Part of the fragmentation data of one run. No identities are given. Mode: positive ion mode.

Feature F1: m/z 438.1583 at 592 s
ProductMz | Abund
62.929 | 41
84.080 | 24
91.054 | 112
110.097 | 27
118.065 | 34
137.997 | 25
147.993 | 32
162.128 | 27
182.003 | 999
183.005 | 96
184.001 | 350
185.004 | 25
189.044 | 30
197.998 | 29
200.014 | 105
202.012 | 54
202.159 | 58
207.993 | 49
210.010 | 27
222.034 | 128
223.040 | 59
224.032 | 54
245.108 | 238
247.106 | 83
259.123 | 58
261.121 | 29
265.077 | 31
279.092 | 114
281.091 | 50
293.108 | 65
303.113 | 51
307.124 | 94
309.077 | 34
309.122 | 37
351.114 | 125
353.113 | 45

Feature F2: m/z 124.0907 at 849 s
ProductMz | Abund
83.060 | 55
122.096 | 113
124.087 | 999

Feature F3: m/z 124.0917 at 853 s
ProductMz | Abund
83.060 | 407
122.097 | 999

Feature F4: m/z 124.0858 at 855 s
ProductMz | Abund
83.061 | 65
122.096 | 118
124.087 | 999

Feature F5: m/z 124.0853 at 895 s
ProductMz | Abund
83.060 | 53
122.097 | 119
124.087 | 999

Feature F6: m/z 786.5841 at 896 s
ProductMz | Abund
86.096 | 154
125.000 | 108
184.074 | 999
786.595 | 42

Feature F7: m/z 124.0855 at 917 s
ProductMz | Abund
83.060 | 75
84.959 | 48
122.097 | 147
124.087 | 999

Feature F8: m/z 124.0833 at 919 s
ProductMz | Abund
83.060 | 53
84.960 | 65
122.097 | 153
124.087 | 999

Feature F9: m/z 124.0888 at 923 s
ProductMz | Abund
83.060 | 51
122.096 | 109
124.087 | 999

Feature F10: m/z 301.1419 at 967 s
ProductMz | Abund
245.079 | 134
301.142 | 999

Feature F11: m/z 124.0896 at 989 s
ProductMz | Abund
83.060 | 51
122.097 | 108
124.087 | 999

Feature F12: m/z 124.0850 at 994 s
ProductMz | Abund
83.061 | 57
84.959 | 29
122.097 | 145
124.087 | 999

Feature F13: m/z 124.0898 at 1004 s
ProductMz | Abund
83.060 | 59
122.097 | 148
124.087 | 999

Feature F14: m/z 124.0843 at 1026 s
ProductMz | Abund
83.060 | 59
122.097 | 199
124.087 | 999

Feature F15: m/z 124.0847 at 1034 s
ProductMz | Abund
83.061 | 51
122.097 | 125
124.087 | 999

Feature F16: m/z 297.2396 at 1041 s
ProductMz | Abund
74.096 | 291
297.241 | 999

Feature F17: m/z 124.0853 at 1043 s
ProductMz | Abund
83.060 | 48
122.097 | 149
124.087 | 999

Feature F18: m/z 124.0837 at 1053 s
ProductMz | Abund
83.060 | 43
122.096 | 196
124.087 | 999

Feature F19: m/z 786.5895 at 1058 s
ProductMz | Abund
86.096 | 145
125.000 | 116
184.074 | 999
185.077 | 59

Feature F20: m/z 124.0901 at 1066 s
ProductMz | Abund
83.060 | 54
122.096 | 182
124.087 | 999

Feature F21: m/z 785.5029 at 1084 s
ProductMz | Abund
86.096 | 128
125.000 | 93
184.074 | 999
185.077 | 52
785.503 | 235

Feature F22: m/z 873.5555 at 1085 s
ProductMz | Abund
808.585 | 48
873.555 | 999

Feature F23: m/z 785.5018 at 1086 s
ProductMz | Abund
86.096 | 132
125.000 | 122
184.074 | 999
185.076 | 57
785.502 | 230

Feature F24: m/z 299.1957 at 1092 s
ProductMz | Abund
220.213 | 46
299.196 | 999

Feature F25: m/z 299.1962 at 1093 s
ProductMz | Abund
69.070 | 17
83.085 | 18
121.102 | 15
164.153 | 15
220.215 | 40
238.227 | 21
299.197 | 999

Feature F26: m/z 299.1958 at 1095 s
ProductMz | Abund
71.085 | 14
81.070 | 12
83.085 | 11
84.088 | 12
95.085 | 14
97.101 | 15
135.117 | 16
220.215 | 32
238.226 | 16
299.197 | 999

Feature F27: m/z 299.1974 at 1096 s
ProductMz | Abund
74.096 | 18
81.070 | 18
220.216 | 26
238.226 | 25
299.197 | 999

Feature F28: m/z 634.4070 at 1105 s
ProductMz | Abund
299.196 | 54
634.406 | 999

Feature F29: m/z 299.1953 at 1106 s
ProductMz | Abund
74.096 | 24
135.117 | 22
220.213 | 50
299.196 | 999

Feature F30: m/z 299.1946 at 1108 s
ProductMz | Abund
135.116 | 26
220.213 | 32
238.224 | 37
299.195 | 999

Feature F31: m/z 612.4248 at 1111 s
ProductMz | Abund
104.962 | 84
257.225 | 82
280.224 | 999
281.228 | 185
299.197 | 139
306.238 | 49
337.181 | 92
337.235 | 253
338.238 | 53
354.206 | 240
355.209 | 58
372.218 | 715
373.220 | 165
514.457 | 230
515.460 | 98
594.415 | 867
595.417 | 376
596.415 | 85
612.425 | 966

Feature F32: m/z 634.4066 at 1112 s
ProductMz | Abund
394.197 | 17
634.406 | 999

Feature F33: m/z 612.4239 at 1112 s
ProductMz | Abund
104.962 | 64
145.988 | 70
257.223 | 93
280.224 | 923
281.226 | 122
337.181 | 49
354.207 | 226
372.217 | 605
373.220 | 143
514.459 | 185
515.459 | 84
594.414 | 927
595.417 | 342
596.416 | 96
612.424 | 999

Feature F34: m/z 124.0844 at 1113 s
ProductMz | Abund
79.053 | 28
83.059 | 74
122.096 | 185
124.087 | 999

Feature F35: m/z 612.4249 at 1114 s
ProductMz | Abund
104.962 | 74
233.226 | 51
257.223 | 56
280.224 | 969
281.227 | 120
337.181 | 81
354.207 | 232
372.218 | 644
373.221 | 129
514.458 | 257
515.462 | 55
594.414 | 900
595.418 | 328
596.416 | 86
612.424 | 999

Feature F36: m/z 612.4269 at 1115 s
ProductMz | Abund
104.962 | 57
145.987 | 62
257.223 | 74
280.225 | 999
281.228 | 151
337.179 | 51
354.207 | 254
355.213 | 52
372.218 | 598
373.221 | 114
514.459 | 207
515.460 | 75
594.415 | 897
595.418 | 342
596.418 | 76
612.425 | 904

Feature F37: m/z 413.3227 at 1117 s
ProductMz | Abund
105.070 | 56
131.085 | 37
395.369 | 115
413.324 | 999

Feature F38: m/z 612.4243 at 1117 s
ProductMz | Abund
104.962 | 90
145.988 | 57
233.225 | 41
257.224 | 46
280.225 | 999
281.228 | 129
337.181 | 73
354.207 | 287
372.217 | 570
373.222 | 116
374.217 | 42
514.459 | 208
515.462 | 101
594.415 | 875
595.419 | 309
596.414 | 80
612.426 | 972

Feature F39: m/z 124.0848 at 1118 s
ProductMz | Abund
83.060 | 52
122.096 | 159
124.087 | 999

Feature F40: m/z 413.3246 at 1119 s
ProductMz | Abund
81.069 | 46
105.070 | 36
131.085 | 48
395.368 | 125
413.323 | 999

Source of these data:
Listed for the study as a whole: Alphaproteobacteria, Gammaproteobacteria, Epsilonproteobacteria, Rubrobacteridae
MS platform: maXis
Study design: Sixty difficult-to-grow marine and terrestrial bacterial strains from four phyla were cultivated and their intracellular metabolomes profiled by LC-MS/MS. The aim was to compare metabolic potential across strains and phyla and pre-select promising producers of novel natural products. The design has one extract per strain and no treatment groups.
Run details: extract: acetone extract of biomass; material: bacterial cells; method: C18 reversed phase, positive ESI, maXis QToF
Data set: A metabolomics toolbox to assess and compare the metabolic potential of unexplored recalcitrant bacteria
